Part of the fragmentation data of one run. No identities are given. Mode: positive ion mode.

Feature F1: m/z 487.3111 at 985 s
masses = [243.1386, 487.3065, 229.1552, 225.1198, 446.1430, 229.1211, 294.1716, 86.0990, 203.0709, 245.1839]
heights = [1000, 901, 794, 394, 369, 353, 300, 269, 249, 183]

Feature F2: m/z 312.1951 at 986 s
masses = [312.1947, 156.0810, 151.0338, 209.1090, 55.0597, 280.1310, 254.1251, 248.1182, 152.1050, 224.0712]
heights = [1000, 343, 105, 96, 84, 63, 60, 60, 59, 57]

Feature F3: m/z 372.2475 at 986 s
masses = [267.9995, 72.0818, 251.9661, 73.0470, 266.9963, 282.0551, 356.0782, 250.9694, 74.0479, 248.9907]
heights = [1000, 462, 447, 297, 295, 237, 208, 196, 175, 160]

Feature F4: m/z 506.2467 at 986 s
masses = [506.2404, 214.1284, 261.1425, 363.2528, 324.0439, 296.1637, 295.1501, 86.1007, 120.0789, 348.1204]
heights = [1000, 406, 239, 212, 200, 191, 191, 189, 162, 138]

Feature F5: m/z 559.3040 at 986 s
masses = [515.1806, 462.2500, 319.1984, 541.1793, 295.1125, 116.0744, 444.2399, 86.0965, 241.1640, 515.2158]
heights = [1000, 853, 788, 615, 605, 570, 558, 491, 411, 400]

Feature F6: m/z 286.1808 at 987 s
masses = [198.0890, 268.1656, 145.1061, 144.1000, 152.0547, 196.0684, 153.0694, 98.0942, 195.1233, 156.1208]
heights = [1000, 924, 111, 111, 90, 80, 75, 63, 53, 40]

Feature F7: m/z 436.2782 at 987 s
masses = [436.2828, 418.2441, 277.1877, 319.1590, 225.1561, 182.1518, 337.1779, 96.0464, 86.0956, 418.2191]
heights = [1000, 264, 224, 203, 163, 140, 133, 122, 101, 63]

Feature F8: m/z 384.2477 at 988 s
masses = [229.1568, 70.0673, 183.1138, 219.1436, 174.0643, 227.1385, 181.0277, 264.1027, 145.1027, 366.0819]
heights = [1000, 807, 234, 128, 114, 87, 78, 70, 69, 55]

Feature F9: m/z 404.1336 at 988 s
masses = [369.0959, 308.0666, 201.0528, 351.0810, 265.0480, 326.0840, 386.1225, 177.0522, 325.1022, 177.0161]
heights = [1000, 430, 278, 213, 204, 177, 171, 160, 147, 145]

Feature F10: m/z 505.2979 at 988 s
masses = [505.2940, 295.1586, 362.2309, 408.2484, 307.0992, 190.0912, 281.2494, 121.0863, 317.0865, 120.0789]
heights = [1000, 123, 119, 72, 42, 41, 40, 26, 21, 13]

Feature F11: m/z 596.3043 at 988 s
masses = [241.1520, 144.1056, 596.3024, 499.2291, 388.2087, 70.0686, 578.2386, 388.2316, 120.0817, 578.3876]
heights = [1000, 225, 222, 203, 203, 193, 175, 167, 113, 87]

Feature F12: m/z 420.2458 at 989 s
masses = [420.2451, 277.1871, 384.2184, 96.0488, 277.1758, 374.1782, 349.1759, 325.2212, 86.0949, 219.0654]
heights = [1000, 781, 253, 217, 169, 107, 104, 100, 77, 55]

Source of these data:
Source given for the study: vinegar
Acquired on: Agilent 5977B,  TripleTOF5600
Material: commercial vinegar
Project: Comprehensive Metabolomic Comparison of Five Cereal Vinegars Using Non-Targeted and Chemical Isotope Labeling LC-MS Analysis
